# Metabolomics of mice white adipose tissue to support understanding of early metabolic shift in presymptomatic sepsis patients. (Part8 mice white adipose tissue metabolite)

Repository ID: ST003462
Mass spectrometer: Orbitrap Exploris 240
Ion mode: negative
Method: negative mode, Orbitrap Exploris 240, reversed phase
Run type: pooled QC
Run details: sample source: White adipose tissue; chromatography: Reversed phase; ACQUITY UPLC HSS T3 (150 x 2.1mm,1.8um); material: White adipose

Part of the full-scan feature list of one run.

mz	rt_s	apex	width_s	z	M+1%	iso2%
324.908	863	3.5e4	5	-	-	-
182.902	863	3.6e4	66	-	-	-
404.954	863	3.4e4	10	-	-	-
557.813	863	3.3e4	13	-	-	-
407.879	863	3.2e4	12	-	-	-
497.156	864	4.4e4	7	-	-	-
276.896	864	3.5e4	11	-	-	-
744.785	864	3.5e4	13	-	-	-
320.834	864	3.2e4	4	-	-	-
538.826	864	3.1e4	9	-	-	-
456.132	865	8.7e4	15	-	-	-
445.239	865	6.7e4	15	-	-	-
446.103	865	4.4e4	17	-	-	-
195.855	865	3.7e4	12	-	-	-
166.994	865	3.7e4	9	-	-	-
565.097	865	3.6e4	9	-	-	-
202.929	865	3.5e4	37	-	-	-
187.097	865	3.2e4	20	-	-	-
538.186	865	3.1e4	3	-	-	-
444.106	865	7.9e4	7	-	-	-
503.155	865	7.0e4	15	-	-	-
473.191	865	6.6e4	12	-	-	-
212.921	865	5.4e4	43	-	-	-
500.156	865	5.0e4	14	-	-	-
257.919	865	4.1e4	11	-	-	-
141.936	865	4.0e4	43	-	-	-
470.198	866	8.2e4	11	1	50	-
191.932	866	5.8e4	39	-	-	-
419.240	866	4.4e4	4	-	-	-
325.907	866	3.9e4	59	-	-	-
544.819	866	3.6e4	56	-	-	-
442.152	866	3.5e4	7	-	-	-
778.710	866	3.4e4	13	-	-	-
477.141	866	3.2e4	8	-	-	-
383.190	867	1.5e5	9	1	29	-
450.184	867	1.5e5	13	1	27	29
454.135	867	1.3e5	14	1	26	-
402.163	867	1.1e5	10	1	25	34
200.859	867	1.0e5	4	-	-	-
440.155	867	7.4e4	13	-	-	-
487.170	867	6.6e4	14	-	-	-
83.931	867	6.2e4	14	-	-	-
575.125	867	5.5e4	16	-	-	-
410.198	867	5.5e4	4	-	-	-
201.866	867	4.6e4	32	-	-	-
372.901	867	4.6e4	47	-	-	-
261.881	867	4.4e4	9	-	-	-
244.884	867	3.7e4	5	-	-	-
142.929	867	3.7e4	5	-	-	-
174.952	867	3.7e4	26	-	-	-
507.876	867	3.4e4	31	-	-	-
460.213	867	1.8e5	11	1	33	-
219.951	867	1.4e5	17	-	-	-
175.962	867	9.4e4	5	-	-	-
300.920	867	8.3e4	24	-	-	-
89.941	867	6.1e4	15	-	-	-
480.811	867	5.0e4	32	-	-	-
114.949	867	4.6e4	7	-	-	-
248.922	867	4.3e4	61	-	-	-
262.858	867	4.1e4	11	-	-	-
384.874	867	4.0e4	22	-	-	-
186.888	867	3.9e4	87	-	-	-
246.908	867	3.7e4	15	-	-	-
591.120	867	3.7e4	5	-	-	-
712.459	868	5.2e4	9	-	-	-
501.155	868	4.5e4	16	-	-	-
193.839	868	4.0e4	37	-	-	-
158.893	868	3.8e4	11	-	-	-
462.877	869	7.2e4	5	-	-	-
633.167	869	6.8e4	11	1	43	-
297.925	869	4.6e4	19	-	-	-
464.803	869	4.3e4	22	-	-	-
594.839	869	4.3e4	26	-	-	-
162.934	869	3.3e4	5	-	-	-
102.933	869	8.0e4	7	-	-	-
123.911	870	3.6e4	13	-	-	-
624.707	871	4.4e4	11	-	-	-
527.808	871	3.2e4	16	-	-	-
168.836	871	4.3e4	32	-	-	-
306.908	871	3.4e4	12	-	-	-
154.974	872	3.8e4	9	-	-	-
271.874	872	3.5e4	13	-	-	-
541.824	873	3.6e4	5	-	-	-
101.981	873	3.2e4	7	-	-	-
210.916	873	3.8e4	7	-	-	-
238.858	873	3.4e4	16	-	-	-
157.863	874	3.1e4	10	-	-	-
327.906	875	4.2e4	18	-	-	-
617.768	875	3.7e4	11	-	-	-
189.889	875	3.5e4	5	-	-	-
404.954	875	3.1e4	20	-	-	-
206.855	876	4.2e4	37	-	-	-
355.849	876	3.3e4	15	-	-	-
231.871	876	3.2e4	14	-	-	-
328.890	877	4.1e4	10	-	-	-
284.878	877	3.9e4	18	-	-	-
86.947	877	3.6e4	16	-	-	-
165.894	877	3.4e4	16	-	-	-
690.749	877	4.7e4	11	-	-	-
464.803	877	4.1e4	12	-	-	-
498.851	877	3.4e4	3	-	-	-
403.849	877	3.1e4	9	-	-	-
102.933	878	6.5e4	5	-	-	-
297.925	878	3.9e4	20	-	-	-
114.949	878	3.6e4	16	-	-	-
481.793	878	3.4e4	12	-	-	-
302.874	878	3.3e4	11	-	-	-
100.953	878	3.2e4	11	-	-	-
474.781	878	4.2e4	16	-	-	-
294.880	878	4.0e4	16	-	-	-
146.884	878	3.6e4	6	-	-	-
557.871	878	3.6e4	11	-	-	-
256.921	878	3.3e4	6	-	-	-
117.000	878	3.2e4	10	-	-	-
300.953	878	3.2e4	5	-	-	-
251.938	879	5.0e4	23	-	-	-
673.742	879	4.1e4	8	-	-	-
189.940	879	3.7e4	14	-	-	-
756.740	879	3.3e4	14	-	-	-
219.951	880	1.2e5	16	-	-	-
342.854	880	4.3e4	83	-	-	-
290.890	880	3.4e4	20	-	-	-
417.849	880	3.2e4	5	-	-	-
276.896	880	3.5e4	12	-	-	-
561.866	880	3.4e4	6	-	-	-
744.785	880	3.1e4	10	-	-	-
102.934	881	8.6e4	9	-	-	-
320.834	881	3.4e4	7	-	-	-
466.795	881	3.3e4	17	-	-	-
263.866	882	3.8e4	22	-	-	-
330.899	882	3.2e4	7	-	-	-
669.750	882	4.3e4	19	-	-	-
147.939	882	3.8e4	19	-	-	-
308.864	883	4.5e4	21	-	-	-
89.941	883	3.6e4	13	-	-	-
182.902	883	3.6e4	18	-	-	-
450.843	883	3.3e4	18	-	-	-
582.881	884	3.6e4	14	-	-	-
462.878	884	7.2e4	18	-	-	-
398.887	884	3.6e4	15	-	-	-
162.934	884	3.2e4	16	-	-	-
793.690	885	4.4e4	11	-	-	-
667.704	885	4.1e4	7	-	-	-
778.712	885	4.1e4	12	-	-	-
556.720	886	4.1e4	12	-	-	-
285.853	886	3.9e4	19	-	-	-
214.880	886	3.7e4	13	-	-	-
200.859	886	1.4e5	3	-	-	-
241.914	886	8.6e4	7	-	-	-
199.851	886	5.1e4	9	-	-	-
235.827	886	5.0e4	7	-	-	-
251.915	886	4.3e4	34	-	-	-
157.863	886	4.1e4	14	-	-	-
496.791	886	4.0e4	14	-	-	-
340.203	886	3.9e4	6	-	-	-
220.945	886	3.4e4	10	-	-	-
229.862	886	3.2e4	5	-	-	-
425.170	886	3.2e4	9	-	-	-
541.823	887	4.5e4	7	-	-	-
384.874	887	4.5e4	4	-	-	-
186.934	887	3.8e4	18	-	-	-
418.846	887	3.1e4	7	-	-	-
181.908	888	3.6e4	20	-	-	-
262.858	888	3.4e4	9	-	-	-
261.889	888	3.2e4	6	-	-	-
209.919	888	3.9e4	8	-	-	-
463.890	889	4.0e4	7	-	-	-
246.908	889	3.3e4	8	-	-	-
208.977	889	3.3e4	5	-	-	-
134.875	889	3.1e4	12	-	-	-
218.868	890	3.7e4	6	-	-	-
672.780	890	5.1e4	24	-	-	-
219.950	891	1.0e5	5	-	-	-
102.934	891	8.1e4	6	-	-	-
214.880	892	3.2e4	7	-	-	-
530.792	893	3.2e4	5	-	-	-
597.790	895	3.6e4	4	-	-	-
744.047	895	3.2e4	7	-	-	-
259.872	896	3.7e4	7	-	-	-
557.814	896	3.4e4	5	-	-	-
755.077	896	3.1e4	5	-	-	-
606.787	897	3.1e4	10	-	-	-
